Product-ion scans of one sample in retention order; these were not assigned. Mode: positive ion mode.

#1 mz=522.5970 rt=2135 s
Dominant (20-100%): [204.2532; 270.3145; 273.8169; 298.3455]
Intermediate (5-20%): [251.9261; 271.3177; 284.0776; 296.3301; 299.3493; 329.0467; 447.8671; 463.2992; 505.4062]
Minor (0-5%): [149.9106; 199.0531; 248.8564; 260.2037; 261.2668; 264.1034; 265.0310; 265.7212; 307.7629; 309.3433; 312.9106; 441.5024; 447.2917; 469.8967; 507.8073]

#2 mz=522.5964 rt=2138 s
Dominant (20-100%): [204.2523; 270.3148; 273.8173; 298.3457]
Intermediate (5-20%): [204.1672; 251.9138; 271.3172; 284.0775; 299.3495; 447.8282; 463.3015; 505.4051]
Minor (0-5%): [137.1283; 185.9628; 195.8008; 216.8567; 232.2808; 247.0902; 259.2359; 277.3087; 312.2056; 355.1238; 383.0978; 434.4642; 458.0208; 503.2697]

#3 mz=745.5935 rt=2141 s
Dominant (20-100%): [489.3537; 490.3570; 573.4835]
Intermediate (5-20%): [204.2513; 273.8172; 551.5016; 574.4874]
Minor (0-5%): [329.0301; 467.3698; 491.3614; 552.5024; 644.8978]

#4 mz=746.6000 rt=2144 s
Dominant (20-100%): [489.3535; 490.3569; 573.4832]
Intermediate (5-20%): [204.2522; 273.8171; 551.5018; 574.4858]
Minor (0-5%): [467.3752; 491.3590; 552.5049]

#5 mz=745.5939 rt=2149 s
Dominant (20-100%): [489.3537; 490.3571; 573.4836]
Intermediate (5-20%): [204.2525; 551.5022; 574.4864]
Minor (0-5%): [467.3716; 491.3596; 552.5046; 644.8896]

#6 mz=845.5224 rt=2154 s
Dominant (20-100%): [557.2913; 683.4666; 684.4701]
Intermediate (5-20%): [251.9174; 265.0177; 265.7606; 271.9111; 272.2130; 273.0530; 273.8170; 284.0774; 329.0346; 334.9533; 346.4075; 355.9113; 447.8555; 571.3069; 578.2365; 617.3133; 619.5237; 631.3240; 644.9092; 655.2828; 725.4776; 788.7829; 792.3168; 805.5125; 817.0092]

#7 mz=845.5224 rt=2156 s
Dominant (20-100%): [273.8170; 683.4669; 684.4706]
Intermediate (5-20%): [226.8924; 251.9221; 256.1605; 264.1030; 265.7710; 284.0772; 329.0380; 447.8571; 499.9216; 557.2873; 571.3032; 581.1011; 631.3269; 644.9128]
Minor (0-5%): [242.2905; 309.8681; 343.0052; 383.3483; 516.0263; 528.0933; 543.0285; 690.9911; 716.5191; 806.3242; 817.0314]

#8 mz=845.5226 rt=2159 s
Dominant (20-100%): [273.8172; 557.2902; 683.4666; 684.4709]
Intermediate (5-20%): [251.9300; 264.1027; 284.0780; 379.6553; 447.8722; 558.2947; 571.3052; 612.3398; 622.1201; 644.9398; 651.9390; 751.8374; 817.0126; 827.5126; 841.5955]
Minor (0-5%): [226.0837; 246.1773; 286.9269; 302.3050; 402.1934; 560.9542; 569.5334; 670.7603; 759.9395]

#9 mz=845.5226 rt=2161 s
Dominant (20-100%): [273.8171; 557.2902; 683.4668; 684.4716]
Intermediate (5-20%): [251.9229; 264.1031; 284.0773; 329.0426; 447.8644; 466.6890; 558.2983; 571.3075; 587.8386; 644.9265; 816.9957]
Minor (0-5%): [265.8325; 268.0501; 324.3732; 377.3865; 421.8134; 439.9852; 452.4293; 512.4543; 582.3632; 709.7480; 839.6879]

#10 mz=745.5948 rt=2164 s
Dominant (20-100%): [489.3536; 490.3568; 573.4835]
Intermediate (5-20%): [204.2493; 273.8174; 551.5015; 574.4863]
Minor (0-5%): [284.0782; 467.3711; 552.5084; 644.9149]

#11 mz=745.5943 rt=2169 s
Dominant (20-100%): [489.3535; 490.3568; 573.4833]
Intermediate (5-20%): [204.2529; 273.8172; 551.5016; 574.4855]
Minor (0-5%): [204.1677; 251.9290; 284.0772; 447.8680; 467.3723; 552.5065; 644.9293]

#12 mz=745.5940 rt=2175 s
Dominant (20-100%): [489.3530; 490.3564; 573.4822]
Intermediate (5-20%): [204.2505; 273.8170; 551.5024; 574.4849]
Minor (0-5%): [264.1043; 284.0772; 329.0346; 467.3691; 552.5056; 603.5308; 644.9009]

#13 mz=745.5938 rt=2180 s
Dominant (20-100%): [489.3536; 490.3570; 573.4832]
Intermediate (5-20%): [204.2549; 551.5010; 574.4860]
Minor (0-5%): [284.0773; 329.0400; 467.3717; 552.5046; 644.9193]

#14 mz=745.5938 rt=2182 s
Dominant (20-100%): [489.3534; 490.3571; 573.4830]
Intermediate (5-20%): [204.2531; 273.8173; 551.5016; 574.4874]
Minor (0-5%): [204.1673; 284.0755; 329.0307; 467.3708; 491.3602; 644.9044]

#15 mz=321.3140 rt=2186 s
Dominant (20-100%): [204.2580; 273.8171; 303.3036]
Intermediate (5-20%): [199.0483; 204.1740; 204.2514; 251.9196; 264.1025; 284.0766]
Minor (0-5%): [95.0833; 100.1320; 100.8634; 110.9055; 118.8457; 123.8629; 125.9824; 137.1530; 139.8737; 174.1846; 175.0557; 177.7914; 199.9991; 216.8033; 253.3084; 265.8043; 271.2495]

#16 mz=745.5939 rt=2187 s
Dominant (20-100%): [489.3534; 490.3561; 573.4833]
Intermediate (5-20%): [204.2542; 551.5012; 574.4860]
Minor (0-5%): [272.2852; 273.8170; 284.0765; 467.3722; 552.5056; 644.8924]

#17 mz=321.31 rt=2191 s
Dominant (20-100%): [204.2595; 273.8176; 303.3040]
Intermediate (5-20%): [199.0428; 204.2513; 251.9132; 264.1045; 284.0778]
Minor (0-5%): [135.1169; 138.0553; 146.1331; 204.7966; 205.8637; 244.9705; 270.9038; 287.9746; 295.0311]

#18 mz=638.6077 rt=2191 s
Dominant (20-100%): [204.2526; 273.8177; 283.2628; 311.2941]
Intermediate (5-20%): [284.0776; 284.2661; 312.2974]
Minor (0-5%): [199.0377; 204.1689; 216.1249; 228.9095; 234.9586; 251.9051; 253.1193; 265.7235; 305.9986; 329.0211; 330.3580; 435.6835; 569.7969; 590.8248; 625.9617]

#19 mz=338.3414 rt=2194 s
Dominant (20-100%): [303.3038; 321.3143]
Intermediate (5-20%): [204.2530; 240.2313; 254.2473; 273.8177; 322.3181]
Minor (0-5%): [135.1165; 149.1325; 163.1475; 177.1626; 184.1693; 191.1791; 198.1847; 204.1676; 212.2003; 226.2162; 268.2625; 282.2780; 284.0778; 304.3076; 329.0233]

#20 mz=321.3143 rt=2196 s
Dominant (20-100%): [204.2576; 303.3037]
Intermediate (5-20%): [80.0079; 138.0854; 139.8446; 160.9779; 204.1719; 204.2498; 223.1313; 233.0272; 251.9019; 269.7122; 271.8357; 272.1054; 272.1564; 272.2942; 272.3101; 272.3208; 272.7841; 272.9698; 284.0775; 301.0962; 313.8560; 316.1339]

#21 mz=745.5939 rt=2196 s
Dominant (20-100%): [489.3539; 490.3573; 573.4839]
Intermediate (5-20%): [204.2524; 273.8175; 551.5011; 574.4871]
Minor (0-5%): [199.0353; 251.9035; 284.0791; 329.0183; 447.8277; 467.3742; 491.3626; 552.5056; 644.8734; 651.9601]

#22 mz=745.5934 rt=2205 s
Dominant (20-100%): [489.3539; 490.3571; 573.4833]
Intermediate (5-20%): [204.2542; 273.8177; 551.5023; 574.4867]
Minor (0-5%): [204.1702; 264.1033; 284.0772; 447.8374; 491.3606; 552.5035; 561.3784; 575.4924; 644.8856]

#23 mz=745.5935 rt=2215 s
Dominant (20-100%): [489.3535; 490.3569; 573.4832]
Intermediate (5-20%): [204.2569; 273.8174; 551.4997; 574.4860; 603.5316]
Minor (0-5%): [204.1720; 264.1029; 284.0793; 329.0456; 373.1538; 447.8721; 468.3750; 599.1489; 644.9285; 651.8733; 725.6921]

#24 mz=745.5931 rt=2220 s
Dominant (20-100%): [489.3537; 490.3569; 573.4835]
Intermediate (5-20%): [204.2572; 273.8177; 551.5012; 574.4868]
Minor (0-5%): [199.0631; 264.1033; 284.0764; 304.2986; 467.3728; 600.5493; 603.5326; 644.9631]

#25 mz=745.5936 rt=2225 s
Dominant (20-100%): [489.3535; 490.3569; 573.4832]
Intermediate (5-20%): [204.2576; 273.8172; 551.5017; 574.4869]
Minor (0-5%): [199.0607; 204.1732; 251.9385; 264.1033; 265.7342; 277.1393; 284.0768; 295.1616; 329.0606; 447.8878; 467.3723; 509.8308; 603.5379; 644.9563]

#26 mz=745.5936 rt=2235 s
Dominant (20-100%): [489.3529; 490.3558; 573.4828]
Intermediate (5-20%): [204.2577; 273.8168; 551.5014; 574.4845]
Minor (0-5%): [251.9436; 284.0780; 329.0666; 373.1884; 401.9680; 467.3716; 491.3575; 530.1500; 552.4992; 604.5328; 616.8979; 644.9717]

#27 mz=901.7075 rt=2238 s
Dominant (20-100%): [273.8169; 645.4667; 646.4712]
Intermediate (5-20%): [251.9453; 284.0763; 329.0688; 351.2130; 404.3282; 417.4588; 437.1522; 437.3463; 492.2509; 636.2737; 644.9758; 651.9938; 739.3450; 741.7150; 788.9130; 790.6838; 830.7797]
Minor (0-5%): [318.9060; 705.1713]

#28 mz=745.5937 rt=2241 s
Dominant (20-100%): [489.3538; 490.3568; 573.4840]
Intermediate (5-20%): [204.2547; 273.8172; 551.5029; 574.4867]
Minor (0-5%): [204.1689; 264.1038; 265.7991; 272.8043; 284.0780; 329.0579; 447.8902; 467.3737; 491.3599; 553.7167; 604.5366; 628.5772; 644.9504; 651.9774; 720.7285]

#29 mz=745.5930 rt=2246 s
Dominant (20-100%): [489.3535; 490.3569; 573.4831]
Intermediate (5-20%): [204.2535; 273.8172; 551.5022; 574.4847]
Minor (0-5%): [199.0660; 204.1692; 251.9433; 264.1026; 284.0770; 329.0672; 394.7106; 438.0473; 447.8987; 467.3719; 491.3599; 534.6865; 552.5066; 604.5352; 644.9725]

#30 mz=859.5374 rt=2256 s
Dominant (20-100%): [273.8172; 571.3068; 697.4824; 698.4864]
Intermediate (5-20%): [447.8907; 572.3094; 617.3126; 644.9639; 645.3453; 651.9420]
Minor (0-5%): [251.9378; 256.9277; 271.8445; 274.1956; 291.8238; 318.8385; 358.7191; 359.9972; 417.3673; 459.4352; 484.2798; 486.0245; 499.0891; 505.5083; 573.7065; 656.7515; 786.3577; 843.1678]

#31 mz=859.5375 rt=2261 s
Dominant (20-100%): [273.8170; 571.3065; 697.4827; 698.4865]
Intermediate (5-20%): [572.3109; 617.3140; 645.3431]
Minor (0-5%): [251.9343; 264.1013; 265.7042; 265.7478; 284.0784; 329.0582; 447.8851; 455.2586; 519.2839; 545.2900; 547.7128; 592.1026; 644.9507; 703.7753; 739.4897; 773.1791; 788.7277; 833.7593; 841.7268; 842.5146; 856.5760]

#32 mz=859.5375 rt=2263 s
Dominant (20-100%): [273.8171; 571.3060; 697.4824; 698.4868]
Intermediate (5-20%): [251.9273; 572.3108; 617.3123; 644.9329; 645.3414; 699.4881]
Minor (0-5%): [230.8761; 264.1032; 284.0776; 373.2037; 447.8694; 470.3162; 552.3131; 553.4326; 693.5704; 696.1650; 739.4999; 757.1021; 762.7263; 841.5148; 841.6159]

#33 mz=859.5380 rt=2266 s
Dominant (20-100%): [571.3067; 697.4829; 698.4862]
Intermediate (5-20%): [251.9345; 272.1080; 273.8167; 284.0759; 329.0583; 447.8874; 644.9524; 645.3404]
Minor (0-5%): [255.7527; 265.7151; 272.1965; 272.2386; 272.9603; 273.0495; 373.1941; 460.7177; 495.5697; 518.8964; 537.3980; 547.8517; 585.7983; 617.3129; 648.5851; 651.9964; 833.9169]

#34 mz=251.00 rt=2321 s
Dominant (20-100%): [98.9843; 174.9922]
Intermediate (5-20%): [204.2580]
Minor (0-5%): [116.9946; 188.7832; 193.0032; 199.0412; 204.1741; 230.2048]

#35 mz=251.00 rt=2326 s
Dominant (20-100%): [98.9843; 174.9922]
Intermediate (5-20%): [204.2576]
Minor (0-5%): [96.9277; 151.1700; 163.0659; 199.0524; 204.1731; 216.0184]

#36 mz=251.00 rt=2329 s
Dominant (20-100%): [98.9843; 174.9921]
Intermediate (5-20%): [204.2620]
Minor (0-5%): [92.9305; 97.9871; 105.1315; 136.1366; 199.0547; 204.1779; 227.0426]

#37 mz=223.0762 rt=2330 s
Dominant (20-100%): [137.0390; 160.0550; 177.0547; 177.0702]
Intermediate (5-20%): [149.0235; 160.9768; 218.0968]
Minor (0-5%): [135.0233; 177.0337; 196.1335; 204.1795]

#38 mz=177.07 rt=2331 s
Dominant (20-100%): [137.0390; 160.0549]
Intermediate (5-20%): [149.0233; 177.0703]
Minor (0-5%): [119.0283]

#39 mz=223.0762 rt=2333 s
Dominant (20-100%): [137.0389; 160.0548; 177.0545; 177.0700; 195.0806]
Intermediate (5-20%): [149.0233; 160.9765; 204.2614; 218.0964]
Minor (0-5%): [165.0546; 175.9770; 177.0336; 178.1219; 196.1338; 199.0468; 200.9719; 204.1767; 205.1573]

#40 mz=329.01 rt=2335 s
Dominant (20-100%): [174.9921; 250.9999; 252.9969]
Intermediate (5-20%): [98.9842; 176.9891; 204.2595; 252.0030; 273.8176]

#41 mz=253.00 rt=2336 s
Dominant (20-100%): [98.9843; 174.9922; 176.9892; 204.2605]
Intermediate (5-20%): [204.1764]
Minor (0-5%): [58.9212; 60.9624; 61.0183; 71.0497; 73.9525; 75.9507; 85.9816; 88.1117; 102.0388; 125.0124; 126.9742; 147.1231; 153.8096; 163.1950; 175.9964; 176.1031; 181.7963; 184.1519; 217.1245; 251.2058]

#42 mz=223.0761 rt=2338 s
Dominant (20-100%): [137.0389; 160.0547; 177.0545; 177.0700]
Intermediate (5-20%): [149.0233; 160.9764; 204.2630; 218.0965]
Minor (0-5%): [119.0282; 177.0336; 199.0566; 204.1782]

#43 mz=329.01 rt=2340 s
Dominant (20-100%): [174.9921; 250.9999; 252.9969]
Intermediate (5-20%): [98.9842; 176.9891; 204.2622; 252.0035; 273.8178]

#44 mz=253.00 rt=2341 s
Dominant (20-100%): [98.9843; 174.9921; 176.9891; 204.2606]
Intermediate (5-20%): [204.1770]
Minor (0-5%): [62.9221; 89.1230; 89.9488; 89.9566; 116.8749; 174.8533; 185.0522; 186.7810; 219.1494]

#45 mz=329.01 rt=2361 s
Dominant (20-100%): [174.9920; 250.9999; 252.9969]
Intermediate (5-20%): [98.9842; 176.9890; 204.2628; 252.0033; 273.8178]

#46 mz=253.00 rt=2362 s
Dominant (20-100%): [98.9843; 174.9921; 176.9891; 204.2614]
Intermediate (5-20%): [175.9951; 199.0436; 204.1767]
Minor (0-5%): [86.0592; 115.1537; 115.8881; 116.9379; 126.8610; 129.8517; 197.8840; 199.0033; 218.0998]

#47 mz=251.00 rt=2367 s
Dominant (20-100%): [98.9843; 174.9921]
Intermediate (5-20%): [204.2584]
Minor (0-5%): [79.0680; 193.0021; 204.1749]

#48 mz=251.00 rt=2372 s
Dominant (20-100%): [98.9843; 174.9922]
Intermediate (5-20%): [204.2620]
Minor (0-5%): [204.1779; 216.0192]

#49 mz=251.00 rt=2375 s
Dominant (20-100%): [98.9843; 174.9921]
Intermediate (5-20%): [204.2571]
Minor (0-5%): [189.9302; 193.0018; 199.0473; 204.1725]

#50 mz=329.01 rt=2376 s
Dominant (20-100%): [174.9922; 251.0001; 252.9971]
Intermediate (5-20%): [98.9843; 176.9891; 204.2587; 252.0033; 273.8179]

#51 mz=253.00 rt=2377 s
Dominant (20-100%): [98.9843; 174.9921; 176.9891; 204.2583]
Intermediate (5-20%): [204.1730]
Minor (0-5%): [64.9492; 68.9136; 72.9206; 87.1126; 108.9180; 115.9887; 157.9368; 169.7984; 177.0919; 188.0285; 199.0525; 199.0920; 232.1939]

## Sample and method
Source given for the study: Bacteria
Instrument: LTQ Orbitrap
Method: LTQ Orbitrap positive mode
Material: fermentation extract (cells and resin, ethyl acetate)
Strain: isolate KP111
Medium: ISP-2 broth with sea salt
Project: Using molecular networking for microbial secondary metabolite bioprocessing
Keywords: Actinomycetes, Bacillus
